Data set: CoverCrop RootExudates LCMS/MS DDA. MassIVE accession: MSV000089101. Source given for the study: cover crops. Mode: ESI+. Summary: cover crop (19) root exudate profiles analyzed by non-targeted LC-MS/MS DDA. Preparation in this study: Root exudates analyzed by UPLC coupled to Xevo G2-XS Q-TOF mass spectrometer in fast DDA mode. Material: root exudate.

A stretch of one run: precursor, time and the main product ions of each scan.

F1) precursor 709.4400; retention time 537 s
627.4312(100%);
389.2172(99%);
691.4411(77%);
692.4446(59%);
389.2308(34%);
371.2098(30%);
390.2216(29%);
628.4216(23%);
628.4413(12%);
673.4328(8%);
679.3541(6%);
628.4756(6%);
646.4442(5%);
673.4094(4%);
700.8836(4%);
171.1053(3%);
624.2001(3%);
318.7716(3%)

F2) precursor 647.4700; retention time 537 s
327.2511(100%);
328.2566(11%);
309.2431(2%);
327.9940(2%)

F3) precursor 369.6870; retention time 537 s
310.2449(100%);
328.2565(82%);
329.2600(36%);
328.2474(33%);
309.2397(29%);
329.2137(20%);
311.2449(16%);
161.1358(12%);
123.0424(11%);
327.2555(9%);
173.1318(9%);
309.2543(8%);
327.2414(7%);
108.0663(6%);
233.1194(6%);
336.2041(6%);
107.0907(6%);
341.1776(6%)

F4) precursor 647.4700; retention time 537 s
327.2515(100%);
328.2549(12%);
213.0618(3%);
309.2237(2%);
326.2576(2%);
279.1359(1%);
328.2181(1%);
369.0845(1%)

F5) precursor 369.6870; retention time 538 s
310.2448(100%);
328.2538(91%);
329.2562(19%);
311.2515(17%);
57.0558(12%);
195.0832(11%);
327.2611(11%);
308.1982(10%);
332.2054(9%);
292.0857(8%);
168.0523(8%);
329.1791(8%);
160.9448(7%);
332.1958(6%);
289.1274(6%);
244.1212(6%);
311.2006(6%);
313.1749(5%)

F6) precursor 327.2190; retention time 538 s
191.0708(100%);
255.1738(43%);
309.2420(38%);
286.2203(38%);
180.0817(37%);
253.1861(36%);
67.0498(33%);
251.0547(30%);
215.0265(28%);
157.0470(22%);
226.1770(22%);
270.0883(22%);
234.0345(22%);
123.1150(21%);
185.1390(21%);
259.2491(21%);
285.1569(21%);
229.1024(20%)

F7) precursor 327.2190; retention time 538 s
310.2627(100%);
171.1170(80%);
210.1861(74%);
233.0492(67%);
163.0463(58%);
287.1624(58%);
175.0251(52%);
189.0103(50%);
278.1739(48%);
153.0745(47%);
289.2152(47%);
121.1109(45%);
136.8834(45%);
183.1247(45%);
190.2014(45%);
215.0323(45%);
163.1511(42%);
227.8807(42%)

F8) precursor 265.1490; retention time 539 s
250.1557(100%);
250.1661(73%);
163.1141(45%);
235.1310(42%);
121.1020(36%);
135.0825(27%);
251.1584(26%);
107.0895(24%);
236.1429(23%);
219.1833(20%);
153.0524(18%);
209.0982(17%);
149.0930(17%);
85.0314(16%);
161.1267(15%);
119.0848(14%);
223.9817(14%);
105.0788(13%)

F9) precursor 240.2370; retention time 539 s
159.0233(100%);
200.2039(41%);
114.0581(37%);
65.0402(32%);
139.0479(31%);
183.0638(28%);
116.9333(27%);
199.1541(26%);
238.2526(25%);
109.0277(24%);
118.0495(23%);
124.0905(23%);
158.9411(23%);
162.0918(23%);
190.0697(23%);
88.0797(22%);
96.0922(22%);
130.0766(22%)

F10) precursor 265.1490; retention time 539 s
250.1584(100%);
235.1352(59%);
121.1063(29%);
222.1285(29%);
119.0944(25%);
251.1559(19%);
145.0992(18%);
69.0704(16%);
107.0864(16%);
107.0528(15%);
135.1183(15%);
207.0458(13%);
205.1616(11%);
121.0975(11%);
177.1592(10%);
153.0567(10%);
95.0862(10%);
191.1095(10%)

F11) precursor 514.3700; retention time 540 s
133.0918(100%);
89.0594(69%);
133.0807(26%);
241.1295(25%);
351.1256(20%);
177.1176(17%);
359.1779(17%);
134.0931(15%);
133.1106(14%);
251.1873(13%);
177.1082(13%);
85.1037(12%);
436.9560(10%);
171.1715(10%);
160.0905(9%);
365.2830(9%);
418.2923(9%);
379.3117(9%)

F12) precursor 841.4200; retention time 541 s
841.4205(100%);
233.1546(5%);
381.1693(2%);
411.2112(2%);
761.0505(2%);
327.2732(2%);
824.5312(2%);
266.9034(2%);
574.8488(2%);
605.2740(2%);
717.9642(2%);
720.5211(2%);
433.1110(2%);
575.2244(2%);
529.1924(2%);
305.1125(2%);
636.3056(2%);
672.5879(2%)

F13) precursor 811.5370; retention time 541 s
811.5367(100%);
484.6937(3%);
73.0699(3%);
769.3275(3%);
770.9798(3%);
367.2002(2%);
626.2870(2%);
767.0402(2%);
640.3528(2%);
439.2215(2%);
354.7388(2%);
485.2895(2%);
679.8395(2%);
687.3397(2%);
770.3404(2%);
577.6756(2%);
621.1874(2%);
636.2775(2%)

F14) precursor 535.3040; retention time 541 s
535.3030(100%);
495.3148(93%);
475.3509(71%);
515.2676(71%);
363.6720(65%);
155.0444(55%);
341.9626(40%);
315.1555(37%);
269.2111(36%);
137.1329(35%);
239.1795(34%);
327.1150(34%);
513.7938(32%);
100.9900(30%);
261.1183(30%);
269.1966(30%);
433.3242(30%);
287.1639(29%)

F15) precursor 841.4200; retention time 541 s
841.4212(100%);
383.1409(7%);
223.1548(4%);
647.5826(4%);
819.3967(3%);
644.9725(3%);
565.2976(2%);
364.1263(2%);
568.6654(2%);
801.4639(2%);
810.3596(2%);
269.1625(2%);
436.2568(2%);
752.3731(2%);
785.0161(2%);
389.1498(2%);
201.1169(2%);
380.9736(2%)

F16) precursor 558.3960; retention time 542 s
133.0863(100%);
177.1140(39%);
215.2011(29%);
89.0655(22%);
252.1866(15%);
513.0822(13%);
452.2513(12%);
501.3293(12%);
542.2000(12%);
425.1320(11%);
127.1498(11%);
131.0665(10%);
478.3329(10%);
475.1148(10%);
541.2887(9%);
273.1427(9%);
290.1568(9%);
301.1870(8%)

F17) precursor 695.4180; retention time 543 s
367.1504(100%);
368.6548(88%);
575.2717(71%);
224.1461(67%);
134.0666(63%);
387.2085(63%);
417.6682(58%);
678.5450(54%);
416.1799(50%);
634.4223(48%);
655.0849(48%);
656.3602(48%);
399.0945(46%);
429.1887(46%);
431.1449(46%);
494.2287(44%);
245.1005(42%);
642.6339(42%)

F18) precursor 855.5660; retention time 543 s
855.5689(100%);
193.1643(6%);
774.2366(4%);
833.3390(4%);
557.2412(3%);
625.3375(3%);
837.2250(3%);
809.2572(3%);
850.4407(3%);
670.4460(3%);
682.3901(3%);
425.1618(3%);
796.8848(3%);
815.4394(3%);
553.2770(2%);
656.2485(2%);
233.1110(2%);
833.3838(2%)

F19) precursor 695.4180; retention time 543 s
468.4906(100%);
527.8627(70%);
611.3571(64%);
677.3853(50%);
367.2244(41%);
654.9717(39%);
593.2350(38%);
121.1007(36%);
549.2691(34%);
408.2619(31%);
499.3123(31%);
664.6900(30%);
678.1710(30%);
223.0896(28%);
586.3441(28%);
195.1188(27%);
241.1464(27%);
486.0732(27%)

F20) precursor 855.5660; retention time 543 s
855.5667(100%);
335.2682(6%);
571.1619(6%);
692.6008(5%);
467.3011(4%);
384.1306(4%);
653.3774(4%);
728.2841(4%);
765.7704(4%);
161.0730(4%);
730.9334(4%);
774.3840(4%);
383.1293(4%);
513.1280(4%);
598.6782(4%);
796.3064(4%);
809.3659(4%);
693.4780(3%)

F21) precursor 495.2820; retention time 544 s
455.2464(100%);
453.2992(71%);
184.0813(70%);
337.2362(69%);
184.0717(67%);
367.1382(63%);
337.1691(60%);
291.1789(56%);
334.2062(44%);
451.2656(44%);
433.3079(42%);
109.0676(40%);
201.0048(40%);
243.8996(39%);
338.1898(39%);
455.2909(39%);
433.2527(37%);
161.1301(35%)

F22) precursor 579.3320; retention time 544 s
459.4600(100%);
367.1504(76%);
474.3086(41%);
477.1555(37%);
447.5480(35%);
176.1187(32%);
279.1538(32%);
464.8045(31%);
116.0822(30%);
193.1232(30%);
380.6557(29%);
439.3003(27%);
458.1217(27%);
493.0770(27%);
543.3251(27%);
149.0905(26%);
189.0195(26%);
255.2133(26%)

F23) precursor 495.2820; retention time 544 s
233.1153(100%);
297.1549(94%);
334.8465(87%);
477.1404(83%);
361.2334(81%);
424.3082(79%);
277.1467(77%);
59.0654(72%);
351.2054(70%);
173.1347(68%);
184.0741(66%);
183.0693(64%);
307.2249(64%);
327.2616(64%);
252.2993(62%);
370.2077(53%);
379.6871(53%);
451.3001(53%)

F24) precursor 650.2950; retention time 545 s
332.0942(100%);
513.2822(20%);
246.1828(19%);
589.5149(14%);
421.7129(14%);
514.2522(13%);
395.7806(12%);
606.1808(11%);
195.0449(8%);
289.1974(8%);
542.3253(8%);
341.2138(8%);
447.2215(8%);
579.2359(7%);
606.3715(7%);
439.7755(7%);
333.0738(7%);
569.1954(7%)

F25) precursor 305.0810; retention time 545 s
169.0779(100%);
96.9546(88%);
153.1114(46%);
153.1015(43%);
170.0883(37%);
107.0901(34%);
124.9857(32%);
91.0446(23%);
261.2382(21%);
282.0584(20%);
286.1267(20%);
128.0634(18%);
216.1142(18%);
183.1205(17%);
203.1172(17%);
223.0658(17%);
222.1047(16%);
141.0002(15%)

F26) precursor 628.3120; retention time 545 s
491.2802(100%);
463.2866(68%);
491.3049(21%);
474.2729(20%);
492.2775(19%);
101.0708(19%);
273.1917(18%);
611.3242(17%);
463.3282(16%);
305.9065(16%);
317.2140(15%);
464.3035(13%);
173.0551(13%);
628.3147(12%);
256.2274(12%);
274.1958(11%);
319.1464(10%);
287.2038(10%)

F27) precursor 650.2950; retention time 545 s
650.2942(100%);
332.0822(50%);
349.1788(32%);
633.3633(29%);
332.1025(27%);
374.9238(20%);
380.9745(20%);
441.3392(17%);
141.0709(17%);
466.9314(14%);
371.2251(14%);
576.2722(12%);
415.1400(11%);
607.6635(11%);
597.4589(11%);
511.2516(10%);
212.1103(10%);
221.1062(10%)

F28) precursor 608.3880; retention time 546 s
592.8531(100%);
316.0741(85%);
568.2310(78%);
355.1139(72%);
272.0368(59%);
297.2073(57%);
351.1964(54%);
366.3015(52%);
110.0397(46%);
314.2870(46%);
565.3041(46%);
296.1822(44%);
389.6924(44%);
322.1704(43%);
332.1817(43%);
158.9833(41%);
392.6971(41%);
210.0893(39%)

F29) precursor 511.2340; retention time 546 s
378.2834(100%);
470.1876(100%);
175.0302(92%);
265.1211(75%);
471.2250(72%);
286.1581(69%);
338.1707(69%);
476.3090(62%);
411.7084(61%);
493.2838(61%);
467.2570(59%);
449.2717(56%);
335.1588(52%);
471.0291(48%);
320.9438(44%);
428.8813(44%);
181.1319(43%);
275.0587(43%)

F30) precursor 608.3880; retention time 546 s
195.1041(100%);
590.3821(100%);
393.2340(88%);
213.1063(74%);
586.3536(71%);
126.0670(69%);
485.9492(69%);
584.2762(69%);
385.3104(67%);
414.0720(67%);
425.2810(67%);
299.2270(64%);
365.1792(64%);
208.1659(62%);
342.1726(62%);
371.2282(60%);
221.1006(57%);
523.2599(57%)

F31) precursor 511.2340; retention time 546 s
394.1522(100%);
471.2962(83%);
359.2696(77%);
149.1459(58%);
480.3126(58%);
385.0574(56%);
155.0551(38%);
284.9331(38%);
375.1046(37%);
480.2364(37%);
470.1523(35%);
471.3324(35%);
119.0947(34%);
346.0014(34%);
489.7302(34%);
265.1013(32%);
281.1943(32%);
399.2179(32%)

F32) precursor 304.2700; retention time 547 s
80.0506(100%);
287.2662(24%);
129.0732(20%);
171.1214(20%);
232.1245(16%);
259.1181(15%);
67.0450(14%);
227.1450(14%);
80.0591(13%);
109.0981(12%);
287.2090(11%);
174.1008(9%);
129.0661(9%);
287.2473(9%);
195.1256(8%);
242.2304(8%);
179.1439(8%);
203.1127(8%)

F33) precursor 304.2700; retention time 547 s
80.0485(100%);
80.0529(62%);
129.0725(53%);
287.2591(39%);
105.0726(24%);
191.1774(22%);
267.1775(20%);
178.1003(20%);
157.1018(19%);
217.1658(18%);
244.1352(17%);
288.1750(17%);
109.0705(17%);
199.1178(16%);
263.2306(16%);
163.0734(15%);
230.1200(15%);
153.0274(14%)

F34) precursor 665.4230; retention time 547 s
541.0817(100%);
486.8029(85%);
421.2715(78%);
385.8293(61%);
500.2763(61%);
160.8799(56%);
362.2560(54%);
357.1624(53%);
588.2898(49%);
621.1551(49%);
387.3151(42%);
348.0710(41%);
485.2046(41%);
555.2704(41%);
555.3658(41%);
272.2165(39%);
529.2243(37%);
624.4132(37%)

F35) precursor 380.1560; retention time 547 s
339.1958(100%);
336.1982(21%);
213.1696(10%);
249.1165(9%);
192.1115(8%);
265.1009(7%);
168.9636(7%);
340.1926(7%);
107.9742(6%);
80.0303(6%);
275.1704(5%);
280.1374(5%);
325.1833(4%);
131.0062(4%);
163.1145(4%);
280.0378(4%);
323.1480(4%);
141.0868(3%)

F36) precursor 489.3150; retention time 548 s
449.2650(100%);
288.0937(43%);
221.1466(36%);
415.2680(34%);
281.1448(31%);
449.2454(29%);
472.3279(26%);
449.2877(26%);
375.6672(25%);
161.1357(24%);
161.1474(21%);
245.1870(21%);
223.0923(20%);
322.3082(20%);
443.2816(20%);
206.0823(19%);
256.0765(18%);
219.1255(17%)

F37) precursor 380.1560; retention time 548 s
339.1955(100%);
335.1969(19%);
335.2162(16%);
340.1866(14%);
336.1887(13%);
336.2147(13%);
142.8717(13%);
330.1266(9%);
107.0864(9%);
151.0794(9%);
217.0410(9%);
336.1996(9%);
123.0843(8%);
317.1983(8%);
319.1644(8%);
340.2128(7%);
251.1176(7%);
260.1686(7%)

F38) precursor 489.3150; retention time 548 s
449.2658(100%);
401.3137(84%);
449.2396(57%);
197.0773(35%);
151.1201(32%);
367.0910(27%);
161.0901(22%);
232.1111(20%);
366.1054(20%);
411.1797(19%);
97.0657(19%);
257.0757(17%);
161.1319(16%);
361.2070(16%);
169.1165(16%);
449.2880(16%);
262.8941(15%);
348.2181(15%)

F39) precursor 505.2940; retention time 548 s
237.1160(100%);
429.1668(96%);
465.2686(96%);
393.1960(91%);
285.1598(84%);
305.2138(63%);
175.1502(60%);
320.9961(60%);
439.2989(56%);
145.1049(46%);
319.2269(46%);
168.1092(44%);
169.0985(44%);
464.2724(44%);
277.1591(42%);
465.2934(42%);
200.0724(40%);
369.2028(40%)

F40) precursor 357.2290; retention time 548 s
219.1405(100%);
173.1395(82%);
191.1475(65%);
219.1517(38%);
317.1967(38%);
183.1246(31%);
233.0786(31%);
316.2032(24%);
83.0888(23%);
220.1493(22%);
295.1913(21%);
314.3268(21%);
110.0658(20%);
134.9371(20%);
259.1109(20%);
130.0793(18%);
95.0855(16%);
162.0955(16%)

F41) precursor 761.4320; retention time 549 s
761.4259(100%);
173.0679(29%);
450.2147(22%);
521.7543(13%);
669.9954(13%);
642.3113(12%);
753.9245(12%);
510.2631(12%);
734.6307(12%);
657.0374(11%);
703.8651(11%);
320.1418(10%);
661.8476(10%);
744.8647(10%);
442.2636(10%);
657.9102(10%);
704.5970(10%);
743.4198(10%)

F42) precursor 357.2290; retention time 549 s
219.1394(100%);
191.1523(76%);
298.2784(67%);
99.0496(65%);
311.2101(65%);
251.1689(59%);
180.1823(53%);
137.0989(49%);
145.1020(46%);
342.1985(46%);
198.0494(42%);
131.0883(40%);
177.0925(38%);
316.2004(38%);
191.1337(37%);
242.0964(36%);
191.0436(35%);
241.0866(32%)

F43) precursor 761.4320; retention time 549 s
761.4353(100%);
756.0920(23%);
728.4164(15%);
604.3138(8%);
721.9231(5%);
473.0332(4%);
623.9997(4%);
140.0701(4%);
653.2234(4%);
477.2369(4%);
599.3712(4%);
733.3855(4%);
655.0295(4%);
417.2297(3%);
426.9029(3%);
547.3397(3%);
598.8579(3%);
347.1563(3%)

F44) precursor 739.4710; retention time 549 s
739.4818(100%);
616.7116(4%);
657.9498(4%);
725.5815(2%);
371.1985(2%);
441.8535(2%);
475.1546(2%);
433.1113(2%);
452.2487(2%);
127.0764(2%);
589.3000(2%);
609.9713(2%);
513.0421(2%);
700.0085(2%);
342.1463(2%);
615.3987(2%);
680.4180(2%);
165.1318(2%)

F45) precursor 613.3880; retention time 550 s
303.0732(100%);
293.2468(80%);
475.3257(52%);
398.2546(48%);
501.2245(48%);
141.1118(47%);
441.2563(47%);
568.2596(45%);
572.3214(42%);
268.1546(41%);
339.1392(39%);
449.7653(39%);
361.1426(38%);
511.2062(38%);
511.3107(35%);
512.9373(35%);
546.6445(35%);
469.2920(32%)

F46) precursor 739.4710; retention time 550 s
436.7974(100%);
183.9035(98%);
526.0679(85%);
617.2894(77%);
178.1308(75%);
420.2067(75%);
704.2688(73%);
152.0699(63%);
442.1283(63%);
386.1615(56%);
721.5295(54%);
389.1272(46%);
486.1067(46%);
500.8006(46%);
508.2557(46%);
693.4750(46%);
718.8511(46%);
135.9829(44%)

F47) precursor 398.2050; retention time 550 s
152.0351(100%);
170.0456(82%);
173.1346(30%);
126.0172(21%);
159.1166(19%);
84.0467(18%);
171.1228(17%);
336.2002(16%);
201.1744(13%);
229.1923(13%);
180.0677(13%);
357.2001(13%);
173.1250(12%);
286.1375(10%);
126.0525(10%);
171.1140(9%);
279.1717(9%);
201.1623(9%)

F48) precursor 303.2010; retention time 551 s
145.1003(100%);
133.1008(88%);
229.1969(88%);
147.1200(53%);
121.1067(51%);
117.0705(47%);
109.1039(46%);
147.0795(41%);
131.0832(34%);
135.1172(34%);
262.2204(31%);
147.0893(30%);
159.1155(28%);
119.0850(28%);
173.1269(23%);
173.1355(22%);
189.1330(22%);
134.1057(21%)

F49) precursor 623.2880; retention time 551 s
399.1502(100%);
494.8386(84%);
382.1783(77%);
237.1474(65%);
418.3401(65%);
447.3004(42%);
582.2702(42%);
153.0337(40%);
89.0597(39%);
273.0774(39%);
578.0924(39%);
409.1640(37%);
553.3461(37%);
419.2550(35%);
504.3979(35%);
127.0800(34%);
258.0765(34%);
425.2326(34%)

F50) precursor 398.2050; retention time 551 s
152.0351(100%);
170.0436(62%);
170.0520(20%);
152.0443(19%);
357.2095(19%);
286.1423(18%);
173.1362(17%);
159.1165(17%);
126.0196(16%);
84.0468(13%);
187.1190(12%);
154.0576(11%);
357.1821(11%);
229.1925(11%);
160.1237(9%);
119.0925(9%);
173.1276(9%);
213.1747(9%)

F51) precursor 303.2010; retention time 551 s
145.1058(100%);
133.1070(63%);
145.0977(49%);
91.0572(47%);
95.0887(45%);
147.0800(44%);
133.1000(38%);
119.0897(38%);
131.0853(37%);
119.0828(31%);
107.0862(27%);
105.0701(26%);
93.0712(25%);
117.0736(24%);
187.1482(23%);
201.1626(23%);
229.2047(21%);
157.1045(20%)

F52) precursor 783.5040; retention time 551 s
783.5083(100%);
775.1321(4%);
721.3328(4%);
375.9238(3%);
542.3879(3%);
701.2746(3%);
676.1373(3%);
615.1730(3%);
505.3523(3%);
551.1951(3%);
410.2067(3%);
619.2945(3%);
718.3297(3%);
639.3537(2%);
464.8387(2%);
440.3187(2%);
525.2770(2%);
541.3220(2%)

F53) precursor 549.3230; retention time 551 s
549.3312(100%);
207.1247(12%);
401.2259(12%);
269.1441(11%);
237.1748(11%);
530.3847(10%);
460.1797(10%);
509.3334(10%);
262.0796(9%);
509.2201(8%);
354.3003(8%);
433.4714(8%);
475.2920(8%);
101.0291(8%);
130.0388(8%);
278.1079(8%);
509.2894(8%);
380.2059(7%)

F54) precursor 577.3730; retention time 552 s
464.2694(100%);
133.1112(44%);
317.1981(37%);
358.1666(36%);
497.0987(35%);
456.7176(31%);
361.1841(24%);
435.2336(20%);
300.1566(20%);
305.1960(20%);
313.9949(20%);
315.2266(20%);
130.0527(19%);
257.1060(19%);
537.2455(18%);
565.9871(18%);
132.1086(17%);
456.1231(17%)

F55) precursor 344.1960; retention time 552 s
257.1706(100%);
153.0734(70%);
303.2451(61%);
187.1542(59%);
303.1377(56%);
259.1211(54%);
241.1572(46%);
262.0775(44%);
119.0836(42%);
114.0555(41%);
203.1441(41%);
316.1563(41%);
171.0877(37%);
173.1369(37%);
215.0208(37%);
205.0527(36%);
300.2672(36%);
303.1886(36%)

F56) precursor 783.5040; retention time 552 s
783.5104(100%);
769.6486(11%);
406.2857(9%);
775.9167(7%);
594.9944(6%);
309.1176(5%);
615.2167(5%);
466.1810(5%);
739.2800(5%);
152.0744(5%);
703.1662(5%);
550.5500(4%);
647.3701(4%);
320.2213(4%);
629.0086(4%);
679.9704(4%);
678.1321(4%);
736.2086(4%)

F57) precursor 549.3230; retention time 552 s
408.2070(100%);
509.2716(87%);
531.3524(52%);
337.2073(44%);
508.3276(44%);
431.2330(38%);
309.1511(34%);
400.1914(32%);
358.2014(30%);
431.2690(30%);
357.2053(29%);
264.9683(28%);
530.3036(28%);
393.1667(27%);
155.0688(24%);
318.2027(24%);
290.1772(23%);
379.2096(23%)

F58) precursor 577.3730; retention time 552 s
309.1598(100%);
537.3148(98%);
537.1534(60%);
233.1281(55%);
389.1547(53%);
345.8439(51%);
560.2603(51%);
377.6886(45%);
208.1100(44%);
366.2196(44%);
379.9008(44%);
454.1850(42%);
538.2184(42%);
405.0498(40%);
129.0868(38%);
265.1115(38%);
389.2490(38%);
147.1024(36%)

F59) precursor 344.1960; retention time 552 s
258.1232(100%);
275.2381(95%);
119.0874(71%);
303.2326(70%);
123.1182(68%);
124.0860(66%);
309.2190(66%);
220.1469(58%);
305.0862(58%);
326.2306(58%);
180.0051(56%);
231.1909(56%);
285.2203(54%);
257.1383(46%);
105.0664(44%);
259.1762(44%);
287.2233(44%);
162.1273(42%)

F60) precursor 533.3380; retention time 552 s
498.3102(100%);
516.3539(52%);
492.2787(48%);
511.2487(35%);
249.1634(31%);
177.1212(28%);
502.3119(28%);
489.3382(27%);
493.2744(26%);
301.1910(25%);
446.0349(25%);
241.1260(24%);
364.2755(24%);
486.9824(24%);
293.1714(23%);
231.1547(22%);
245.1093(21%);
493.1426(21%)

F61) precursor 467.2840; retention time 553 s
467.2863(100%);
427.2251(23%);
338.7963(22%);
187.1229(21%);
407.2224(20%);
439.2047(20%);
385.1817(19%);
365.1951(18%);
211.2015(17%);
299.1385(17%);
325.2279(17%);
146.9163(16%);
399.2268(16%);
243.1357(16%);
298.0978(15%);
420.3537(15%);
450.3002(15%);
145.1054(14%)

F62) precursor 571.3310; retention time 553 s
531.3021(100%);
554.4401(61%);
423.3074(59%);
525.2503(53%);
306.1511(47%);
548.3138(46%);
513.2861(29%);
247.0837(28%);
299.0647(28%);
531.2772(26%);
327.1993(25%);
537.8516(25%);
489.0009(24%);
353.0828(23%);
437.0006(22%);
519.2637(22%);
339.1870(21%);
427.2843(21%)

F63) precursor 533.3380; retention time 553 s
398.1862(100%);
98.9862(86%);
517.2803(86%);
457.3021(78%);
524.5716(73%);
395.3052(69%);
511.2525(69%);
459.1839(67%);
493.2917(67%);
121.0995(63%);
170.0963(61%);
487.3472(59%);
473.3509(53%);
123.0818(51%);
265.1762(51%);
211.1256(49%);
223.1152(49%);
482.2673(49%)

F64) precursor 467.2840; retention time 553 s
275.1748(100%);
427.2963(98%);
286.2204(96%);
229.2028(94%);
387.1419(91%);
427.2422(70%);
89.0575(68%);
123.0802(52%);
329.1605(52%);
420.3490(52%);
357.8324(50%);
426.2635(50%);
458.4401(50%);
221.1838(48%);
264.1854(48%);
317.2303(48%);
368.2509(48%);
326.2858(44%)

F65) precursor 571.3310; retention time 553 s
531.2946(100%);
259.0937(41%);
555.4183(38%);
89.0650(35%);
294.2408(27%);
416.2967(25%);
518.8096(25%);
511.2224(23%);
453.2949(22%);
489.9281(22%);
159.1143(21%);
513.3123(20%);
373.1133(19%);
177.1122(18%);
400.1786(18%);
409.1569(18%);
219.7581(17%);
283.1739(17%)

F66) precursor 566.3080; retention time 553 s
525.3012(100%);
398.2163(74%);
188.0789(40%);
546.1204(39%);
543.7950(34%);
377.1077(31%);
507.2973(31%);
262.1794(29%);
344.2430(29%);
525.2770(29%);
172.9309(28%);
302.9957(28%);
352.7245(28%);
395.2780(28%);
533.8152(28%);
549.3361(28%);
240.0840(26%);
403.2108(26%)

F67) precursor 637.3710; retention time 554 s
507.2935(100%);
572.3033(61%);
443.2096(58%);
371.1759(45%);
478.1988(45%);
151.0654(41%);
416.2292(35%);
335.2250(34%);
481.2770(34%);
486.5068(34%);
175.1115(33%);
319.2301(30%);
626.9843(30%);
597.2544(28%);
597.3308(27%);
597.9994(27%);
619.3145(27%);
152.0694(25%)

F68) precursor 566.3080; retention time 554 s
566.3120(100%);
485.2893(77%);
553.3309(60%);
305.9143(47%);
443.7975(46%);
205.1317(44%);
340.0061(44%);
359.2117(41%);
558.2952(38%);
164.0707(37%);
440.2586(35%);
441.9486(35%);
368.2530(32%);
540.3683(32%);
280.2271(30%);
522.2169(30%);
506.3200(29%);
317.3363(28%)

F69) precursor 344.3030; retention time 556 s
233.0207(100%);
299.2513(65%);
247.1378(60%);
167.0267(59%);
261.0885(57%);
265.1595(57%);
249.1325(38%);
287.1557(38%);
220.0663(36%);
116.9980(33%);
125.0633(33%);
328.1740(31%);
262.2583(29%);
55.0512(28%);
201.1279(28%);
206.0909(28%);
207.1245(27%);
326.2193(27%)

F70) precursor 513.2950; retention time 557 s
351.1288(100%);
351.1487(58%);
189.1748(33%);
369.1476(27%);
349.2137(24%);
455.3189(23%);
467.2997(22%);
392.1650(22%);
472.3244(20%);
421.2347(18%);
434.3133(18%);
413.2862(16%);
380.1778(14%);
177.1257(13%);
331.1434(13%);
431.0890(13%);
174.0588(12%);
207.0636(12%)

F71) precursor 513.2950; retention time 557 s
351.1406(100%);
392.1618(21%);
357.1548(20%);
164.1613(13%);
477.2188(12%);
169.1313(11%);
412.2995(9%);
189.0487(9%);
197.0740(9%);
329.2103(9%);
133.0970(8%);
358.1620(7%);
290.1168(7%);
357.1805(7%);
472.2083(7%);
473.2805(7%);
189.0970(6%);
204.0929(6%)

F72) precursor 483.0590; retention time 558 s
357.1451(100%);
244.1400(62%);
357.1679(56%);
442.1129(45%);
137.0754(39%);
291.0764(38%);
205.1042(37%);
255.1268(37%);
89.0684(35%);
443.2561(35%);
424.2348(34%);
483.0582(33%);
168.1365(30%);
440.2509(30%);
343.1304(29%);
163.1491(26%);
261.1588(25%);
409.2564(25%)

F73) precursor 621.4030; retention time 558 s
346.1359(100%);
420.2158(77%);
509.0316(70%);
154.0530(59%);
379.1919(51%);
192.0301(49%);
324.6679(48%);
363.2566(48%);
471.2652(48%);
569.4106(48%);
341.2011(46%);
435.2602(46%);
244.1327(44%);
412.1130(44%);
463.2148(41%);
127.1150(39%);
164.0842(39%);
263.2304(39%)

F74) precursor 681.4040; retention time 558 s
641.3580(100%);
678.3483(70%);
358.2244(57%);
640.3479(54%);
646.0776(44%);
625.2898(41%);
649.2285(41%);
661.6799(40%);
467.1048(38%);
600.1718(38%);
223.0745(37%);
227.0586(37%);
601.3763(37%);
598.1338(35%);
264.1097(33%);
582.2787(33%);
601.2946(33%);
195.0472(32%)
